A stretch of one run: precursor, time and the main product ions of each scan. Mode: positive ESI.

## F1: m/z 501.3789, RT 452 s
| m/z | rel. int. |
|---|---|
| 93.0721 | 27 |
| 98.0687 | 24 |
| 155.0716 | 28 |
| 174.1016 | 27 |
| 218.1227 | 24 |
| 221.2345 | 26 |
| 230.1678 | 24 |
| 251.1355 | 24 |
| 261.1743 | 24 |
| 277.1455 | 26 |
| 307.2114 | 27 |
| 317.2196 | 26 |
| 337.1951 | 27 |
| 350.2614 | 26 |
| 381.2830 | 27 |
| 382.2863 | 59 |
| 405.3188 | 26 |
| 428.3069 | 24 |
| 481.3957 | 33 |
| 498.3633 | 194 |
| 499.3657 | 106 |
| 501.3749 | 999 |

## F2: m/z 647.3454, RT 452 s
| m/z | rel. int. |
|---|---|
| 112.9680 | 37 |
| 141.1131 | 28 |
| 142.9394 | 37 |
| 149.0166 | 36 |
| 234.1057 | 26 |
| 237.0657 | 34 |
| 239.0829 | 88 |
| 265.1063 | 70 |
| 283.1191 | 60 |
| 303.2261 | 32 |
| 310.1600 | 70 |
| 325.1558 | 29 |
| 331.2246 | 26 |
| 437.1034 | 27 |
| 527.3875 | 143 |
| 528.3871 | 50 |
| 543.3870 | 48 |
| 562.3491 | 35 |
| 568.4867 | 28 |
| 625.4287 | 59 |
| 642.6304 | 30 |
| 647.3386 | 999 |

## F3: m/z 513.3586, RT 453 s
| m/z | rel. int. |
|---|---|
| 131.0945 | 82 |
| 149.0555 | 92 |
| 177.1103 | 119 |
| 183.0990 | 119 |
| 221.2262 | 101 |
| 239.2345 | 189 |
| 243.1593 | 89 |
| 257.2475 | 183 |
| 299.1766 | 95 |
| 309.2719 | 195 |
| 347.2169 | 134 |
| 353.2435 | 122 |
| 354.2520 | 131 |
| 371.2538 | 134 |
| 372.2646 | 110 |
| 397.2733 | 220 |
| 398.2836 | 95 |
| 429.3022 | 110 |
| 455.3102 | 125 |
| 510.3997 | 104 |
| 511.3389 | 892 |
| 513.3523 | 999 |

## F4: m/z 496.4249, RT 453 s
| m/z | rel. int. |
|---|---|
| 109.1029 | 278 |
| 119.0816 | 258 |
| 121.0991 | 268 |
| 126.0986 | 227 |
| 143.1061 | 247 |
| 183.1190 | 247 |
| 193.1701 | 216 |
| 197.2274 | 258 |
| 274.1944 | 278 |
| 350.2094 | 237 |
| 373.7992 | 237 |
| 381.2751 | 679 |
| 382.2828 | 360 |
| 395.2711 | 371 |
| 413.3152 | 453 |
| 440.3361 | 309 |
| 465.3408 | 422 |
| 479.3480 | 268 |
| 479.3947 | 999 |
| 480.4005 | 247 |
| 493.3330 | 288 |
| 496.4179 | 360 |

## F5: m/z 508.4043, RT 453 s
| m/z | rel. int. |
|---|---|
| 95.0833 | 512 |
| 97.0671 | 341 |
| 107.0841 | 487 |
| 109.1017 | 475 |
| 119.0838 | 317 |
| 121.1045 | 816 |
| 131.0831 | 658 |
| 133.0997 | 402 |
| 135.1177 | 524 |
| 143.1048 | 353 |
| 155.1025 | 414 |
| 173.1323 | 366 |
| 189.1622 | 487 |
| 209.1481 | 402 |
| 211.1461 | 329 |
| 213.1637 | 475 |
| 227.1640 | 475 |
| 465.3912 | 426 |
| 471.3449 | 999 |
| 472.3458 | 828 |
| 473.3604 | 402 |
| 506.3498 | 402 |

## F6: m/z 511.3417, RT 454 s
| m/z | rel. int. |
|---|---|
| 109.1001 | 76 |
| 123.1158 | 52 |
| 133.1031 | 46 |
| 209.1530 | 63 |
| 222.2269 | 85 |
| 231.1008 | 54 |
| 257.2458 | 103 |
| 369.2467 | 59 |
| 371.2540 | 116 |
| 396.3076 | 45 |
| 397.2812 | 49 |
| 411.2802 | 51 |
| 415.2800 | 74 |
| 429.2953 | 102 |
| 430.2961 | 49 |
| 435.2850 | 65 |
| 436.3010 | 48 |
| 450.7761 | 49 |
| 453.3014 | 63 |
| 455.3128 | 52 |
| 509.4640 | 56 |
| 511.3404 | 999 |

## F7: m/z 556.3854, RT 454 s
| m/z | rel. int. |
|---|---|
| 101.0582 | 158 |
| 119.0838 | 170 |
| 121.1003 | 134 |
| 132.1017 | 91 |
| 136.1202 | 87 |
| 139.0738 | 158 |
| 141.1129 | 87 |
| 157.0860 | 103 |
| 175.1367 | 103 |
| 206.0131 | 91 |
| 283.1692 | 107 |
| 285.2804 | 158 |
| 295.2009 | 146 |
| 301.2137 | 122 |
| 322.1854 | 292 |
| 323.1861 | 107 |
| 341.1606 | 87 |
| 367.3162 | 87 |
| 479.3929 | 205 |
| 522.3519 | 111 |
| 554.2552 | 213 |
| 556.3850 | 999 |

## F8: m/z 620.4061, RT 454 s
| m/z | rel. int. |
|---|---|
| 105.0380 | 53 |
| 125.0937 | 46 |
| 133.0831 | 120 |
| 141.9904 | 44 |
| 295.6930 | 48 |
| 449.5275 | 50 |
| 464.3422 | 44 |
| 523.4184 | 477 |
| 524.4250 | 113 |
| 525.3096 | 42 |
| 540.4475 | 999 |
| 541.4521 | 381 |
| 542.4601 | 80 |
| 545.4008 | 340 |
| 617.2704 | 44 |
| 618.4288 | 42 |

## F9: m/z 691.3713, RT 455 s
| m/z | rel. int. |
|---|---|
| 105.0707 | 18 |
| 142.9390 | 24 |
| 195.0576 | 21 |
| 239.0889 | 27 |
| 309.1282 | 19 |
| 322.2467 | 16 |
| 324.7283 | 17 |
| 331.1658 | 17 |
| 365.1313 | 25 |
| 414.7516 | 17 |
| 527.3875 | 21 |
| 528.4146 | 24 |
| 571.4214 | 221 |
| 572.4171 | 71 |
| 573.4311 | 23 |
| 587.4052 | 35 |
| 589.4334 | 30 |
| 590.4354 | 17 |
| 591.4324 | 52 |
| 603.3241 | 19 |
| 689.4980 | 28 |
| 691.3660 | 999 |

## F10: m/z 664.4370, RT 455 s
| m/z | rel. int. |
|---|---|
| 108.9701 | 61 |
| 124.9915 | 69 |
| 133.0854 | 72 |
| 141.1172 | 219 |
| 160.1082 | 67 |
| 215.1440 | 78 |
| 232.0449 | 61 |
| 251.1483 | 67 |
| 275.2227 | 61 |
| 277.1490 | 64 |
| 325.1678 | 67 |
| 327.1799 | 80 |
| 567.4478 | 339 |
| 584.3713 | 64 |
| 584.4733 | 999 |
| 585.4733 | 355 |
| 586.4816 | 230 |
| 587.4850 | 75 |
| 589.4294 | 466 |
| 616.4383 | 67 |
| 658.9418 | 94 |
| 662.2787 | 69 |

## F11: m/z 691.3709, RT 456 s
| m/z | rel. int. |
|---|---|
| 142.9403 | 12 |
| 155.1312 | 13 |
| 195.0594 | 14 |
| 239.0881 | 48 |
| 265.1045 | 14 |
| 283.1130 | 18 |
| 347.2581 | 20 |
| 391.2763 | 20 |
| 435.3051 | 14 |
| 527.3931 | 20 |
| 567.3547 | 18 |
| 571.4178 | 181 |
| 571.4973 | 12 |
| 572.4196 | 79 |
| 573.4244 | 12 |
| 574.4030 | 12 |
| 587.4084 | 15 |
| 589.4211 | 21 |
| 590.4332 | 22 |
| 591.4383 | 31 |
| 611.4830 | 16 |
| 691.3679 | 999 |

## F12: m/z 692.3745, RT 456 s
| m/z | rel. int. |
|---|---|
| 142.9377 | 72 |
| 239.0874 | 192 |
| 243.1221 | 74 |
| 265.1031 | 137 |
| 283.1154 | 85 |
| 287.1483 | 77 |
| 288.1420 | 57 |
| 309.1277 | 82 |
| 347.2538 | 80 |
| 391.2791 | 66 |
| 435.2911 | 56 |
| 527.3926 | 66 |
| 571.4169 | 974 |
| 572.4209 | 438 |
| 573.4232 | 63 |
| 587.4166 | 59 |
| 588.4250 | 72 |
| 590.4326 | 70 |
| 591.4267 | 54 |
| 592.4478 | 57 |
| 611.4147 | 72 |
| 692.3676 | 999 |

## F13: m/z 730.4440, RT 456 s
| m/z | rel. int. |
|---|---|
| 615.4434 | 40 |
| 633.4554 | 999 |
| 634.4573 | 444 |
| 635.4570 | 130 |

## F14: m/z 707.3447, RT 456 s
| m/z | rel. int. |
|---|---|
| 189.1132 | 71 |
| 193.1592 | 62 |
| 228.1695 | 88 |
| 253.0265 | 65 |
| 253.0993 | 68 |
| 337.0968 | 62 |
| 342.8668 | 62 |
| 374.2725 | 65 |
| 386.2342 | 71 |
| 391.3483 | 59 |
| 397.2741 | 65 |
| 435.1358 | 65 |
| 611.4763 | 183 |
| 612.4810 | 80 |
| 613.4899 | 71 |
| 628.4974 | 999 |
| 629.5051 | 312 |
| 630.5004 | 162 |
| 631.5058 | 82 |
| 704.4656 | 68 |
| 705.3533 | 74 |
| 707.3395 | 345 |

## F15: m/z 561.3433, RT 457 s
| m/z | rel. int. |
|---|---|
| 123.0415 | 558 |
| 132.1003 | 90 |
| 217.1179 | 110 |
| 243.1699 | 106 |
| 269.2132 | 93 |
| 290.2481 | 81 |
| 298.2831 | 77 |
| 301.2117 | 258 |
| 302.2188 | 203 |
| 303.2164 | 168 |
| 305.1450 | 87 |
| 319.0992 | 84 |
| 327.1428 | 297 |
| 328.1419 | 93 |
| 329.2074 | 113 |
| 341.1602 | 110 |
| 512.8621 | 110 |
| 513.3768 | 77 |
| 521.4116 | 81 |
| 559.3489 | 74 |
| 559.3821 | 87 |
| 561.3384 | 999 |

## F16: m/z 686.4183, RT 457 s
| m/z | rel. int. |
|---|---|
| 107.0855 | 41 |
| 271.2526 | 41 |
| 283.1151 | 47 |
| 285.2769 | 44 |
| 347.2554 | 44 |
| 385.2598 | 44 |
| 443.3773 | 44 |
| 571.3617 | 41 |
| 571.4151 | 253 |
| 589.4285 | 999 |
| 590.4321 | 336 |
| 591.4437 | 51 |
| 601.1134 | 41 |
| 616.4624 | 44 |
| 633.4402 | 53 |
| 683.4656 | 54 |
| 684.4253 | 47 |

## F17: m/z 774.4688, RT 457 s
| m/z | rel. int. |
|---|---|
| 659.4698 | 99 |
| 674.5282 | 55 |
| 677.4812 | 999 |
| 678.4825 | 417 |
| 679.4783 | 73 |
| 680.4842 | 45 |

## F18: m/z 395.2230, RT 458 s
| m/z | rel. int. |
|---|---|
| 128.9854 | 158 |
| 150.9807 | 130 |
| 158.9975 | 162 |
| 160.9720 | 165 |
| 170.9975 | 183 |
| 174.9924 | 155 |
| 187.0253 | 274 |
| 313.1664 | 714 |
| 314.1702 | 222 |
| 315.1643 | 398 |
| 316.1631 | 179 |
| 331.1757 | 908 |
| 332.1852 | 197 |
| 333.1711 | 204 |
| 349.1877 | 999 |
| 351.1819 | 338 |
| 354.1959 | 172 |
| 367.2006 | 598 |
| 369.1894 | 313 |
| 370.2000 | 179 |
| 372.2017 | 331 |
| 393.2961 | 179 |

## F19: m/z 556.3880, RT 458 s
| m/z | rel. int. |
|---|---|
| 97.0632 | 42 |
| 110.0998 | 40 |
| 113.0599 | 57 |
| 135.1176 | 40 |
| 137.1007 | 42 |
| 137.1325 | 60 |
| 139.0771 | 72 |
| 157.1058 | 40 |
| 211.1595 | 42 |
| 239.2417 | 45 |
| 257.2562 | 40 |
| 283.2273 | 59 |
| 288.2733 | 40 |
| 301.2115 | 999 |
| 302.2139 | 215 |
| 319.2168 | 55 |
| 322.1858 | 82 |
| 404.3505 | 42 |
| 413.8648 | 44 |
| 523.3971 | 40 |
| 537.4341 | 57 |
| 556.3846 | 592 |

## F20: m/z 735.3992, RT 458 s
| m/z | rel. int. |
|---|---|
| 123.0783 | 25 |
| 133.0869 | 24 |
| 177.0493 | 23 |
| 228.1272 | 24 |
| 239.0890 | 49 |
| 250.9243 | 22 |
| 254.9875 | 24 |
| 256.9724 | 22 |
| 283.1151 | 26 |
| 309.1260 | 30 |
| 309.1789 | 32 |
| 571.4297 | 24 |
| 615.4409 | 287 |
| 616.4510 | 103 |
| 617.4548 | 28 |
| 633.4615 | 50 |
| 634.4601 | 90 |
| 635.4637 | 62 |
| 636.4715 | 41 |
| 655.5001 | 50 |
| 656.5053 | 29 |
| 735.3932 | 999 |

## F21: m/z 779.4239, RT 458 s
| m/z | rel. int. |
|---|---|
| 135.1153 | 44 |
| 205.0894 | 38 |
| 235.1989 | 39 |
| 239.0855 | 59 |
| 305.2143 | 38 |
| 327.1579 | 41 |
| 335.1862 | 38 |
| 377.7880 | 41 |
| 556.7805 | 39 |
| 591.5197 | 49 |
| 659.4722 | 339 |
| 660.4710 | 165 |
| 661.4868 | 93 |
| 677.4756 | 85 |
| 678.4867 | 232 |
| 679.4856 | 150 |
| 680.4869 | 93 |
| 691.3669 | 44 |
| 699.5129 | 108 |
| 699.5258 | 54 |
| 776.5792 | 39 |
| 779.4190 | 999 |

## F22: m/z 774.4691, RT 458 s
| m/z | rel. int. |
|---|---|
| 659.4664 | 78 |
| 677.4797 | 999 |
| 678.4845 | 408 |
| 679.4865 | 114 |

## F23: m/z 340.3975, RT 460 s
| m/z | rel. int. |
|---|---|
| 105.0298 | 66 |
| 143.1084 | 85 |
| 155.1063 | 74 |
| 163.0751 | 166 |
| 177.1579 | 74 |
| 191.1829 | 77 |
| 233.2219 | 58 |
| 239.2318 | 77 |
| 278.2255 | 77 |
| 303.2252 | 101 |
| 338.1060 | 77 |
| 340.3945 | 999 |

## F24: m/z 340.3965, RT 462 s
| m/z | rel. int. |
|---|---|
| 98.9567 | 61 |
| 105.0318 | 70 |
| 163.0702 | 64 |
| 177.1235 | 67 |
| 191.0042 | 61 |
| 215.0038 | 61 |
| 239.2301 | 67 |
| 243.0446 | 58 |
| 247.9070 | 64 |
| 257.2595 | 67 |
| 301.1744 | 58 |
| 313.1358 | 61 |
| 338.1139 | 86 |
| 340.3942 | 999 |

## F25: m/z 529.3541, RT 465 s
| m/z | rel. int. |
|---|---|
| 166.0949 | 73 |
| 243.1904 | 111 |
| 287.1902 | 97 |
| 293.1288 | 97 |
| 295.1559 | 175 |
| 302.1822 | 89 |
| 311.2331 | 97 |
| 317.1576 | 76 |
| 354.2583 | 246 |
| 355.2572 | 76 |
| 367.2419 | 86 |
| 371.2541 | 92 |
| 373.2613 | 100 |
| 385.2443 | 73 |
| 397.2697 | 351 |
| 398.2760 | 92 |
| 437.3045 | 205 |
| 472.3168 | 86 |
| 526.3488 | 78 |
| 527.3010 | 122 |
| 527.3455 | 100 |
| 529.3502 | 999 |

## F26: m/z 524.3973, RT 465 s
| m/z | rel. int. |
|---|---|
| 105.0686 | 733 |
| 107.0847 | 716 |
| 125.0926 | 782 |
| 133.1000 | 500 |
| 137.1349 | 999 |
| 143.1067 | 600 |
| 147.1127 | 583 |
| 149.1368 | 433 |
| 159.1028 | 549 |
| 160.1106 | 433 |
| 161.0932 | 433 |
| 191.1444 | 500 |
| 273.2209 | 416 |
| 280.2737 | 416 |
| 301.1761 | 766 |
| 303.2621 | 666 |
| 403.1803 | 416 |
| 479.3583 | 533 |
| 485.2478 | 433 |
| 489.3691 | 650 |
| 490.3658 | 416 |
| 507.3678 | 566 |

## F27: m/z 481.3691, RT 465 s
| m/z | rel. int. |
|---|---|
| 134.0863 | 89 |
| 137.0566 | 76 |
| 194.2049 | 69 |
| 195.0509 | 73 |
| 214.9543 | 69 |
| 227.2034 | 73 |
| 229.1314 | 73 |
| 241.1515 | 73 |
| 309.8446 | 73 |
| 339.2213 | 149 |
| 344.1489 | 76 |
| 356.0789 | 73 |
| 362.2203 | 83 |
| 397.3015 | 86 |
| 421.3122 | 73 |
| 436.0857 | 73 |
| 441.2237 | 149 |
| 457.1300 | 96 |
| 478.3642 | 73 |
| 479.2160 | 76 |
| 479.3334 | 192 |
| 481.3662 | 999 |

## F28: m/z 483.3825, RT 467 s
| m/z | rel. int. |
|---|---|
| 97.1025 | 88 |
| 109.1009 | 85 |
| 121.0860 | 73 |
| 183.1164 | 77 |
| 189.0885 | 81 |
| 209.1497 | 77 |
| 267.1426 | 73 |
| 339.2166 | 77 |
| 440.0891 | 73 |
| 441.1298 | 69 |
| 451.3463 | 88 |
| 454.0790 | 77 |
| 463.2945 | 65 |
| 480.2422 | 81 |
| 480.3656 | 73 |
| 481.2071 | 77 |
| 481.3129 | 77 |
| 481.3649 | 999 |
| 483.3781 | 987 |

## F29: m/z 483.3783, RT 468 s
| m/z | rel. int. |
|---|---|
| 107.9680 | 79 |
| 124.0420 | 73 |
| 127.1211 | 76 |
| 142.9421 | 73 |
| 161.1261 | 76 |
| 167.1036 | 69 |
| 169.1221 | 69 |
| 173.1351 | 69 |
| 219.9207 | 79 |
| 263.2349 | 66 |
| 270.2812 | 79 |
| 271.2528 | 66 |
| 273.1324 | 66 |
| 285.2873 | 83 |
| 286.2721 | 79 |
| 295.2182 | 66 |
| 309.2781 | 63 |
| 405.2191 | 66 |
| 436.3809 | 73 |
| 441.2370 | 69 |
| 481.3636 | 999 |
| 483.3790 | 744 |

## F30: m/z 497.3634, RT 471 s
| m/z | rel. int. |
|---|---|
| 116.9864 | 71 |
| 147.0765 | 80 |
| 231.1411 | 80 |
| 303.1962 | 41 |
| 355.2596 | 54 |
| 356.2639 | 58 |
| 379.2600 | 61 |
| 381.2743 | 315 |
| 382.2790 | 99 |
| 395.2914 | 135 |
| 396.2805 | 58 |
| 396.3074 | 65 |
| 407.2907 | 66 |
| 410.3093 | 48 |
| 413.2960 | 49 |
| 423.2909 | 49 |
| 424.3086 | 53 |
| 439.3154 | 165 |
| 479.3460 | 82 |
| 480.3531 | 49 |
| 495.3656 | 259 |
| 497.3590 | 999 |

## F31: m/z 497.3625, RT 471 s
| m/z | rel. int. |
|---|---|
| 217.1200 | 65 |
| 286.1843 | 56 |
| 355.2596 | 77 |
| 356.2674 | 56 |
| 381.2755 | 597 |
| 382.2809 | 181 |
| 395.2881 | 307 |
| 396.3000 | 99 |
| 399.2872 | 58 |
| 407.2864 | 55 |
| 409.3094 | 65 |
| 413.3030 | 101 |
| 414.3098 | 63 |
| 421.3033 | 51 |
| 423.2817 | 68 |
| 424.2894 | 73 |
| 439.3174 | 234 |
| 440.3209 | 66 |
| 441.3367 | 53 |
| 451.3586 | 70 |
| 495.3683 | 75 |
| 497.3581 | 999 |

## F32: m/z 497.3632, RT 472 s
| m/z | rel. int. |
|---|---|
| 176.1142 | 31 |
| 217.1186 | 80 |
| 244.1814 | 31 |
| 285.1817 | 32 |
| 298.2234 | 70 |
| 353.2425 | 40 |
| 355.2596 | 72 |
| 356.2742 | 35 |
| 381.2770 | 654 |
| 382.2791 | 162 |
| 383.2820 | 47 |
| 395.2941 | 140 |
| 396.2918 | 72 |
| 409.3099 | 34 |
| 421.3096 | 57 |
| 423.2855 | 60 |
| 424.2962 | 38 |
| 439.3156 | 343 |
| 440.3193 | 100 |
| 475.3961 | 36 |
| 495.3579 | 35 |
| 497.3590 | 999 |

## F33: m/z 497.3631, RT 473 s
| m/z | rel. int. |
|---|---|
| 217.1158 | 75 |
| 218.1212 | 36 |
| 244.1786 | 44 |
| 355.2642 | 55 |
| 379.2742 | 58 |
| 381.2764 | 653 |
| 382.2803 | 152 |
| 395.2916 | 183 |
| 396.2933 | 38 |
| 407.2888 | 39 |
| 413.3008 | 98 |
| 417.2413 | 36 |
| 421.3058 | 36 |
| 423.2891 | 117 |
| 424.2929 | 46 |
| 438.3019 | 42 |
| 439.3171 | 295 |
| 440.3162 | 94 |
| 479.3498 | 81 |
| 495.3537 | 85 |
| 495.3998 | 40 |
| 497.3611 | 999 |

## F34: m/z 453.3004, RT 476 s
| m/z | rel. int. |
|---|---|
| 140.0756 | 50 |
| 151.0375 | 60 |
| 175.0052 | 50 |
| 179.0748 | 47 |
| 180.0728 | 50 |
| 183.0114 | 52 |
| 200.1231 | 54 |
| 205.0830 | 237 |
| 228.0403 | 50 |
| 297.2182 | 211 |
| 297.9400 | 52 |
| 298.2235 | 123 |
| 323.1501 | 50 |
| 329.1911 | 52 |
| 339.2270 | 52 |
| 356.2816 | 52 |
| 386.2127 | 58 |
| 387.2241 | 65 |
| 388.2199 | 78 |
| 407.3399 | 82 |
| 451.3105 | 54 |
| 453.2964 | 999 |

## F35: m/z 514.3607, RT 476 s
| m/z | rel. int. |
|---|---|
| 99.0259 | 102 |
| 139.1102 | 102 |
| 174.1016 | 97 |
| 177.0998 | 102 |
| 177.1209 | 111 |
| 179.0657 | 93 |
| 189.1240 | 115 |
| 219.1252 | 124 |
| 249.1483 | 150 |
| 272.2687 | 93 |
| 329.2150 | 243 |
| 340.2578 | 106 |
| 355.2638 | 177 |
| 381.2199 | 102 |
| 381.2758 | 999 |
| 382.2844 | 455 |
| 395.2939 | 230 |
| 423.1424 | 102 |
| 424.2845 | 115 |
| 438.3043 | 155 |
| 439.3141 | 155 |
| 514.3563 | 376 |

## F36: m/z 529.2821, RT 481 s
| m/z | rel. int. |
|---|---|
| 145.9576 | 45 |
| 160.9116 | 45 |
| 170.0903 | 43 |
| 190.1672 | 41 |
| 214.1797 | 57 |
| 222.0929 | 47 |
| 223.1252 | 43 |
| 239.1453 | 41 |
| 293.1447 | 43 |
| 344.2301 | 45 |
| 361.2599 | 43 |
| 363.2162 | 45 |
| 371.2513 | 43 |
| 371.3203 | 47 |
| 381.2548 | 47 |
| 381.3364 | 43 |
| 406.3475 | 43 |
| 450.4132 | 82 |
| 458.3594 | 45 |
| 467.7157 | 47 |
| 484.1842 | 47 |
| 529.2791 | 999 |

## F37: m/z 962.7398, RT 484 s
| m/z | rel. int. |
|---|---|
| 115.1125 | 43 |
| 173.1554 | 87 |
| 189.1512 | 36 |
| 231.1581 | 43 |
| 231.1974 | 79 |
| 232.9601 | 40 |
| 247.9570 | 41 |
| 289.2361 | 36 |
| 309.2218 | 43 |
| 348.2771 | 65 |
| 353.2406 | 38 |
| 463.3741 | 41 |
| 492.3993 | 36 |
| 495.9483 | 40 |
| 517.1617 | 40 |
| 625.6879 | 40 |
| 705.4307 | 38 |
| 712.8322 | 36 |
| 867.6037 | 36 |
| 921.9902 | 43 |
| 946.6846 | 43 |
| 962.7338 | 999 |

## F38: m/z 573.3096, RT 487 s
| m/z | rel. int. |
|---|---|
| 137.0589 | 571 |
| 142.9389 | 999 |
| 149.0167 | 685 |
| 151.0330 | 599 |
| 179.0790 | 571 |
| 193.0457 | 599 |
| 196.0712 | 827 |
| 229.1946 | 656 |
| 237.9420 | 599 |
| 262.1133 | 599 |
| 262.9606 | 542 |
| 266.1653 | 571 |
| 304.2774 | 656 |
| 361.3127 | 542 |
| 383.2566 | 542 |
| 469.3567 | 542 |
| 494.4427 | 742 |
| 509.9980 | 685 |
| 528.0015 | 571 |
| 531.4930 | 685 |
| 545.5182 | 542 |
| 570.5256 | 628 |

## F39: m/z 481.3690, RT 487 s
| m/z | rel. int. |
|---|---|
| 116.1107 | 83 |
| 117.0826 | 91 |
| 133.1008 | 112 |
| 159.1410 | 100 |
| 173.1499 | 129 |
| 175.0736 | 83 |
| 177.0924 | 95 |
| 185.0179 | 108 |
| 214.1591 | 112 |
| 242.9269 | 104 |
| 243.1686 | 95 |
| 248.2515 | 83 |
| 270.2025 | 91 |
| 283.0583 | 91 |
| 298.7452 | 129 |
| 330.2544 | 129 |
| 383.3320 | 137 |
| 384.3302 | 162 |
| 441.2899 | 95 |
| 479.2299 | 236 |
| 479.3419 | 116 |
| 481.3667 | 999 |

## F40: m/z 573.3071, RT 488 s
| m/z | rel. int. |
|---|---|
| 95.0872 | 44 |
| 142.9366 | 155 |
| 191.1059 | 46 |
| 237.0473 | 48 |
| 243.1624 | 54 |
| 288.2397 | 59 |
| 291.1804 | 44 |
| 309.6976 | 44 |
| 313.2133 | 44 |
| 317.7581 | 50 |
| 331.2090 | 44 |
| 372.2939 | 54 |
| 470.3575 | 46 |
| 481.9861 | 50 |
| 494.4494 | 150 |
| 528.0015 | 44 |
| 529.4918 | 54 |
| 537.0212 | 46 |
| 538.0076 | 50 |
| 544.9797 | 54 |
| 549.4398 | 52 |
| 573.3052 | 999 |

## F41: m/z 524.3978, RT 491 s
| m/z | rel. int. |
|---|---|
| 99.0813 | 98 |
| 101.0593 | 149 |
| 107.0827 | 149 |
| 109.0648 | 149 |
| 109.1020 | 128 |
| 121.0989 | 141 |
| 123.0825 | 111 |
| 131.0853 | 107 |
| 137.1335 | 98 |
| 149.0991 | 141 |
| 149.1299 | 137 |
| 164.1533 | 102 |
| 166.0975 | 141 |
| 259.1558 | 320 |
| 260.1566 | 107 |
| 298.2830 | 98 |
| 338.1155 | 98 |
| 339.3413 | 107 |
| 397.2775 | 111 |
| 424.4518 | 102 |
| 506.4541 | 124 |
| 524.4001 | 999 |

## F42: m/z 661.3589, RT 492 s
| m/z | rel. int. |
|---|---|
| 93.0682 | 46 |
| 124.0772 | 51 |
| 141.1127 | 53 |
| 155.0913 | 48 |
| 155.1232 | 91 |
| 182.0898 | 53 |
| 195.0602 | 48 |
| 239.0865 | 202 |
| 265.1007 | 51 |
| 271.1574 | 61 |
| 296.8254 | 55 |
| 453.3585 | 51 |
| 493.3467 | 72 |
| 497.4059 | 53 |
| 541.4060 | 268 |
| 542.4161 | 158 |
| 543.4195 | 55 |
| 581.4029 | 74 |
| 651.9660 | 48 |
| 653.9641 | 48 |
| 659.4810 | 65 |
| 661.3581 | 999 |

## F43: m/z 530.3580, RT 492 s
| m/z | rel. int. |
|---|---|
| 109.0249 | 90 |
| 123.0419 | 286 |
| 124.0462 | 76 |
| 151.0402 | 47 |
| 153.0546 | 74 |
| 172.1134 | 46 |
| 217.1185 | 90 |
| 221.0894 | 44 |
| 227.0838 | 70 |
| 241.1007 | 84 |
| 297.2187 | 999 |
| 298.2230 | 149 |
| 311.2358 | 112 |
| 313.2205 | 111 |
| 339.2290 | 207 |
| 340.2292 | 104 |
| 353.2438 | 72 |
| 355.2607 | 95 |
| 397.2719 | 211 |
| 398.2753 | 86 |
| 455.3137 | 49 |
| 530.3549 | 341 |

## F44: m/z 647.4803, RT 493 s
| m/z | rel. int. |
|---|---|
| 107.9698 | 64 |
| 112.0883 | 110 |
| 121.0662 | 67 |
| 141.1136 | 999 |
| 142.1186 | 256 |
| 147.0451 | 67 |
| 155.1254 | 67 |
| 172.0143 | 61 |
| 174.9892 | 70 |
| 189.1621 | 64 |
| 203.1323 | 67 |
| 242.9762 | 67 |
| 317.1840 | 67 |
| 331.1146 | 67 |
| 337.1291 | 61 |
| 342.2407 | 119 |
| 359.2444 | 61 |
| 392.1937 | 70 |
| 511.3589 | 67 |
| 555.4581 | 70 |
| 639.9413 | 79 |
| 644.4810 | 61 |

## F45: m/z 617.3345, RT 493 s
| m/z | rel. int. |
|---|---|
| 142.9358 | 137 |
| 161.1334 | 74 |
| 183.1054 | 81 |
| 237.0747 | 70 |
| 276.1517 | 84 |
| 283.1751 | 70 |
| 288.1483 | 70 |
| 294.2926 | 98 |
| 301.0673 | 70 |
| 329.2541 | 74 |
| 341.1272 | 84 |
| 387.3696 | 81 |
| 497.3737 | 215 |
| 513.3751 | 91 |
| 537.3754 | 74 |
| 537.4434 | 151 |
| 559.1566 | 70 |
| 575.3983 | 81 |
| 603.3182 | 81 |
| 607.4077 | 81 |
| 615.3645 | 70 |
| 617.3312 | 999 |

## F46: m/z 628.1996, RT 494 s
| m/z | rel. int. |
|---|---|
| 167.0550 | 109 |
| 223.0632 | 319 |
| 224.0593 | 148 |
| 225.0454 | 227 |
| 227.0263 | 130 |
| 265.0214 | 104 |
| 266.9987 | 90 |
| 268.9739 | 127 |
| 281.0498 | 113 |
| 285.0151 | 229 |
| 297.0806 | 333 |
| 298.0804 | 90 |
| 299.0635 | 157 |
| 355.0689 | 326 |
| 356.0654 | 116 |
| 371.1001 | 999 |
| 372.0988 | 338 |
| 373.0969 | 282 |
| 429.0937 | 217 |
| 445.1179 | 359 |
| 446.1223 | 183 |
| 447.1134 | 160 |

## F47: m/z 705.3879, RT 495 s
| m/z | rel. int. |
|---|---|
| 108.0877 | 64 |
| 142.9419 | 121 |
| 151.0354 | 70 |
| 160.9518 | 70 |
| 192.1820 | 58 |
| 239.0895 | 91 |
| 241.1050 | 58 |
| 249.1638 | 79 |
| 283.1165 | 61 |
| 288.0269 | 58 |
| 373.0883 | 58 |
| 481.3620 | 58 |
| 519.3886 | 70 |
| 562.0708 | 64 |
| 585.4310 | 361 |
| 586.4363 | 91 |
| 601.4183 | 106 |
| 603.4427 | 76 |
| 604.4484 | 125 |
| 644.9658 | 79 |
| 703.4889 | 115 |
| 705.3819 | 999 |

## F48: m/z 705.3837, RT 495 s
| m/z | rel. int. |
|---|---|
| 111.1161 | 55 |
| 134.8728 | 52 |
| 143.1060 | 50 |
| 189.1677 | 55 |
| 205.0297 | 59 |
| 209.1525 | 55 |
| 215.1408 | 57 |
| 239.0863 | 57 |
| 262.1487 | 57 |
| 265.1066 | 62 |
| 276.1270 | 57 |
| 287.1553 | 55 |
| 331.1618 | 77 |
| 365.1359 | 131 |
| 373.0116 | 57 |
| 373.9106 | 50 |
| 523.0471 | 52 |
| 535.3959 | 57 |
| 585.4293 | 342 |
| 586.4453 | 97 |
| 587.4284 | 74 |
| 705.3798 | 999 |

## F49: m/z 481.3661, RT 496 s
| m/z | rel. int. |
|---|---|
| 109.1035 | 85 |
| 165.0001 | 68 |
| 218.8633 | 75 |
| 225.0418 | 71 |
| 233.1514 | 68 |
| 245.2160 | 68 |
| 255.2290 | 68 |
| 278.1161 | 75 |
| 298.0703 | 71 |
| 302.3037 | 85 |
| 435.3892 | 68 |
| 443.3898 | 82 |
| 456.7389 | 68 |
| 457.8571 | 71 |
| 479.2356 | 71 |
| 479.3340 | 50 |
| 479.8278 | 75 |
| 481.3638 | 999 |

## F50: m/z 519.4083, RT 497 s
| m/z | rel. int. |
|---|---|
| 115.1111 | 274 |
| 117.0900 | 274 |
| 173.1530 | 637 |
| 174.1579 | 108 |
| 177.0885 | 95 |
| 231.1920 | 139 |
| 233.1824 | 139 |
| 243.1726 | 152 |
| 289.2420 | 200 |
| 299.2556 | 196 |
| 321.1644 | 207 |
| 327.7653 | 180 |
| 369.2771 | 98 |
| 481.8900 | 98 |
| 503.4013 | 122 |
| 510.8931 | 952 |
| 511.3966 | 759 |
| 511.8939 | 112 |
| 513.3719 | 325 |
| 513.8737 | 268 |
| 517.3862 | 112 |
| 519.4010 | 999 |

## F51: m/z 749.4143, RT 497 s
| m/z | rel. int. |
|---|---|
| 123.0805 | 74 |
| 239.0822 | 119 |
| 309.1203 | 64 |
| 325.1294 | 67 |
| 353.1622 | 64 |
| 367.3312 | 67 |
| 367.9335 | 84 |
| 371.3201 | 67 |
| 387.1860 | 64 |
| 407.0979 | 67 |
| 419.2496 | 67 |
| 439.3300 | 64 |
| 522.1426 | 64 |
| 555.4163 | 80 |
| 629.4650 | 398 |
| 630.4550 | 373 |
| 631.4474 | 109 |
| 647.4809 | 90 |
| 648.4909 | 125 |
| 649.4841 | 119 |
| 747.5084 | 64 |
| 749.4067 | 999 |

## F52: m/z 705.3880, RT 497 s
| m/z | rel. int. |
|---|---|
| 103.9872 | 54 |
| 107.0875 | 57 |
| 142.9324 | 60 |
| 195.0591 | 103 |
| 211.0978 | 63 |
| 231.1249 | 54 |
| 265.1024 | 112 |
| 267.0287 | 76 |
| 283.1064 | 65 |
| 284.1330 | 60 |
| 309.1345 | 57 |
| 333.0677 | 57 |
| 415.0752 | 71 |
| 443.2935 | 57 |
| 514.8585 | 71 |
| 585.4318 | 308 |
| 586.4334 | 101 |
| 587.4205 | 71 |
| 605.4562 | 87 |
| 644.9911 | 57 |
| 701.4550 | 60 |
| 705.3821 | 999 |

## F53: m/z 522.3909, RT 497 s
| m/z | rel. int. |
|---|---|
| 115.1090 | 394 |
| 116.1214 | 262 |
| 121.1034 | 363 |
| 137.1333 | 262 |
| 173.1529 | 444 |
| 175.1269 | 454 |
| 185.1319 | 303 |
| 214.1534 | 484 |
| 235.1959 | 272 |
| 259.1541 | 959 |
| 265.1768 | 252 |
| 270.2339 | 303 |
| 510.8940 | 767 |
| 511.3926 | 888 |
| 511.8986 | 999 |
| 512.3976 | 363 |
| 513.3801 | 555 |
| 513.8620 | 293 |
| 519.4037 | 545 |
| 519.9125 | 444 |
| 520.4215 | 283 |
| 520.8850 | 252 |

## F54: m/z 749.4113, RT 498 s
| m/z | rel. int. |
|---|---|
| 111.1161 | 63 |
| 115.1145 | 57 |
| 141.9382 | 57 |
| 168.0506 | 78 |
| 173.1505 | 63 |
| 259.9066 | 69 |
| 264.2420 | 94 |
| 269.7205 | 75 |
| 283.1050 | 63 |
| 291.2278 | 87 |
| 405.2947 | 94 |
| 429.1672 | 63 |
| 482.3745 | 60 |
| 568.3620 | 69 |
| 629.4629 | 341 |
| 630.4601 | 232 |
| 631.4485 | 72 |
| 632.4647 | 60 |
| 648.4543 | 78 |
| 745.5937 | 60 |
| 746.4813 | 75 |
| 749.4062 | 999 |

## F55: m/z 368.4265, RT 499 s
| m/z | rel. int. |
|---|---|
| 121.1056 | 69 |
| 165.9771 | 78 |
| 189.0200 | 66 |
| 199.1707 | 88 |
| 213.1885 | 78 |
| 227.1313 | 60 |
| 281.2948 | 63 |
| 365.1472 | 63 |
| 366.1361 | 94 |
| 366.1660 | 94 |
| 366.3982 | 66 |
| 368.4250 | 999 |

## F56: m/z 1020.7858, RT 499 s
| m/z | rel. int. |
|---|---|
| 117.0858 | 80 |
| 173.1529 | 72 |
| 199.0977 | 103 |
| 265.1056 | 76 |
| 344.8646 | 91 |
| 348.2920 | 80 |
| 359.2031 | 76 |
| 394.9627 | 76 |
| 396.3666 | 76 |
| 462.2963 | 95 |
| 493.3615 | 76 |
| 529.3350 | 68 |
| 587.2722 | 95 |
| 600.4553 | 76 |
| 761.3184 | 84 |
| 881.5225 | 53 |
| 883.4944 | 76 |
| 899.3296 | 72 |
| 1003.7574 | 61 |
| 1020.7735 | 999 |

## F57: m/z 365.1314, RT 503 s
| m/z | rel. int. |
|---|---|
| 120.0881 | 129 |
| 140.9970 | 104 |
| 179.1081 | 109 |
| 214.0573 | 99 |
| 254.2832 | 114 |
| 305.1483 | 94 |
| 321.1622 | 94 |
| 363.2802 | 104 |
| 365.1354 | 999 |

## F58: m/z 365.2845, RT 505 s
| m/z | rel. int. |
|---|---|
| 145.0618 | 485 |
| 179.0922 | 787 |
| 199.0304 | 606 |
| 203.0672 | 606 |
| 211.2422 | 666 |
| 243.1065 | 999 |
| 282.8207 | 636 |
| 304.1420 | 575 |
| 322.1749 | 757 |
| 348.2475 | 697 |
| 349.2574 | 606 |
| 363.2425 | 606 |
| 365.2818 | 697 |

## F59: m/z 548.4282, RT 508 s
| m/z | rel. int. |
|---|---|
| 115.1111 | 139 |
| 117.0920 | 98 |
| 145.0724 | 61 |
| 173.1517 | 346 |
| 231.1958 | 184 |
| 233.1658 | 107 |
| 251.1885 | 75 |
| 269.7194 | 193 |
| 278.2153 | 77 |
| 299.2396 | 102 |
| 327.7641 | 98 |
| 349.2572 | 89 |
| 415.3220 | 59 |
| 539.4998 | 157 |
| 539.9126 | 908 |
| 540.4142 | 405 |
| 540.9186 | 339 |
| 542.3934 | 300 |
| 542.8909 | 155 |
| 543.3934 | 116 |
| 546.3956 | 84 |
| 548.4291 | 999 |

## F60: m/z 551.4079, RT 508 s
| m/z | rel. int. |
|---|---|
| 117.0923 | 370 |
| 173.1546 | 283 |
| 231.1921 | 139 |
| 243.1788 | 134 |
| 251.2140 | 134 |
| 263.2796 | 139 |
| 298.7437 | 196 |
| 299.7509 | 144 |
| 301.2170 | 201 |
| 301.7299 | 149 |
| 357.2875 | 154 |
| 539.9083 | 494 |
| 540.4128 | 752 |
| 540.5066 | 170 |
| 540.9139 | 422 |
| 542.3933 | 448 |
| 542.8929 | 335 |
| 543.3799 | 263 |
| 548.4265 | 695 |
| 548.9268 | 623 |
| 549.4318 | 479 |
| 551.4094 | 999 |

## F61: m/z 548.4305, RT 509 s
| m/z | rel. int. |
|---|---|
| 115.1128 | 86 |
| 173.1535 | 111 |
| 214.1553 | 87 |
| 241.2043 | 63 |
| 269.7184 | 75 |
| 270.2257 | 50 |
| 272.2014 | 77 |
| 289.2415 | 60 |
| 298.7520 | 94 |
| 301.2180 | 58 |
| 327.7650 | 51 |
| 416.3235 | 63 |
| 530.4709 | 50 |
| 531.4833 | 69 |
| 539.4927 | 77 |
| 539.9121 | 625 |
| 540.4144 | 329 |
| 540.9220 | 240 |
| 541.4113 | 53 |
| 542.3873 | 187 |
| 543.3765 | 62 |
| 548.4260 | 999 |

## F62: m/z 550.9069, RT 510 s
| m/z | rel. int. |
|---|---|
| 115.1123 | 176 |
| 117.0928 | 51 |
| 173.1538 | 133 |
| 214.1551 | 64 |
| 231.1949 | 57 |
| 241.2005 | 58 |
| 269.7154 | 92 |
| 270.2213 | 79 |
| 298.7404 | 60 |
| 301.2245 | 54 |
| 330.2399 | 56 |
| 356.7869 | 76 |
| 539.4967 | 81 |
| 539.9128 | 332 |
| 540.4163 | 356 |
| 540.9135 | 175 |
| 542.3894 | 207 |
| 542.8907 | 154 |
| 543.3843 | 62 |
| 548.4251 | 725 |
| 548.9283 | 442 |
| 550.9037 | 999 |

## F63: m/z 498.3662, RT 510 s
| m/z | rel. int. |
|---|---|
| 115.1081 | 391 |
| 140.9947 | 218 |
| 158.9654 | 241 |
| 165.0879 | 459 |
| 166.0930 | 275 |
| 166.1257 | 241 |
| 167.1060 | 241 |
| 192.9407 | 218 |
| 195.0979 | 677 |
| 223.1311 | 241 |
| 234.1269 | 230 |
| 249.1459 | 207 |
| 297.2171 | 241 |
| 298.2247 | 230 |
| 355.2600 | 700 |
| 357.2592 | 275 |
| 360.2628 | 241 |
| 365.1511 | 230 |
| 427.3117 | 241 |
| 451.3459 | 218 |
| 452.2672 | 230 |
| 498.3689 | 999 |

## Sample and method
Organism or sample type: Homo sapiens
MS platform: maXis
Preparation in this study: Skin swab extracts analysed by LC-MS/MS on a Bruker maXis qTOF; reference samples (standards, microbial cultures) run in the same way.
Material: skin swab
Title: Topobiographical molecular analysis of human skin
